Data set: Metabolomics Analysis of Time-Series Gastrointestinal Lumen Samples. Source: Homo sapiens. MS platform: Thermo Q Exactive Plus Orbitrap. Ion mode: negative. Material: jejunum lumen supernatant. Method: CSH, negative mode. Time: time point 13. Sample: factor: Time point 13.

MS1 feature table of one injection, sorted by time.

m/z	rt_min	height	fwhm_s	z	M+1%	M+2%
218.005	12.70	2.8e5	1	-	-	-
317.976	12.70	2.7e5	2	-	-	-
240.977	12.70	2.6e5	5	-	-	-
319.001	12.70	1.6e5	3	-	-	-
258.079	12.70	1.4e5	3	-	-	-
428.069	12.70	1.3e5	3	-	-	-
116.919	12.70	9.9e4	8	-	-	-
413.002	12.71	9.0e5	2	-	-	-
591.024	12.71	8.5e5	2	-	-	-
298.129	12.71	8.4e5	5	1	9	13
463.011	12.71	8.4e5	2	-	-	-
495.005	12.71	7.6e5	2	-	-	-
577.009	12.71	7.2e5	2	-	-	-
593.019	12.71	7.0e5	2	-	-	-
675.022	12.71	6.7e5	2	-	-	-
398.983	12.71	5.1e5	2	-	-	-
480.986	12.71	4.9e5	2	-	-	-
661.007	12.71	4.6e5	2	-	-	-
574.992	12.71	4.3e5	2	-	-	-
673.026	12.71	4.2e5	2	-	-	-
332.995	12.71	1.4e5	4	-	-	-
511.016	12.71	8.0e5	2	-	-	-
497.000	12.71	5.9e5	2	-	-	-
263.012	12.71	5.3e5	3	-	-	-
316.978	12.71	4.6e5	3	-	-	-
492.989	12.71	4.6e5	2	-	-	-
256.082	12.71	4.6e5	4	-	-	-
560.977	12.71	3.8e5	2	-	-	-
181.008	12.71	3.2e5	3	-	-	-
347.010	12.71	2.7e5	3	-	-	-
410.986	12.71	2.3e5	2	-	-	-
248.996	12.71	1.4e5	2	-	-	-
351.083	12.71	1.1e5	3	-	-	-
116.927	12.72	5.5e5	14	-	-	-
344.134	12.72	4.5e5	3	-	-	-
429.013	12.72	2.4e5	3	-	-	-
114.935	12.73	3.0e5	2	-	-	-
212.930	12.74	1.4e5	1	-	-	-
212.052	12.75	1.9e5	10	-	-	-
186.038	12.75	1.9e5	4	-	-	-
264.016	12.75	1.4e5	6	-	-	-
123.900	12.75	1.4e5	3	-	-	-
383.174	12.75	1.2e5	3	-	-	-
116.933	12.76	2.2e5	7	-	-	-
213.089	12.76	1.6e5	4	-	-	-
212.134	12.77	8.8e5	5	-	-	-
114.935	12.77	3.6e5	3	-	-	-
143.990	12.77	1.8e5	5	-	-	-
304.210	12.77	1.0e5	5	-	-	-
266.012	12.77	9.1e4	2	-	-	-
212.048	12.77	2.0e5	8	-	-	-
243.952	12.77	1.2e5	6	-	-	-
159.985	12.77	9.4e4	4	-	-	-
198.896	12.78	1.7e5	3	-	-	-
146.964	12.79	6.5e5	7	-	-	-
220.991	12.80	1.2e5	9	-	-	-
286.973	12.81	9.2e4	7	-	-	-
211.227	12.82	2.4e5	2	-	-	-
114.935	12.82	2.3e5	3	-	-	-
137.026	12.83	9.0e4	5	-	-	-
196.900	12.83	1.4e5	11	-	-	-
157.969	12.85	1.8e5	10	-	-	-
213.136	12.86	1.4e5	4	-	-	-
328.983	12.86	1.4e5	7	-	-	-
137.026	12.86	1.2e5	8	-	-	-
148.112	12.86	1.2e5	8	-	-	-
139.006	12.90	1.3e5	6	-	-	-
191.055	12.90	1.0e5	3	-	-	-
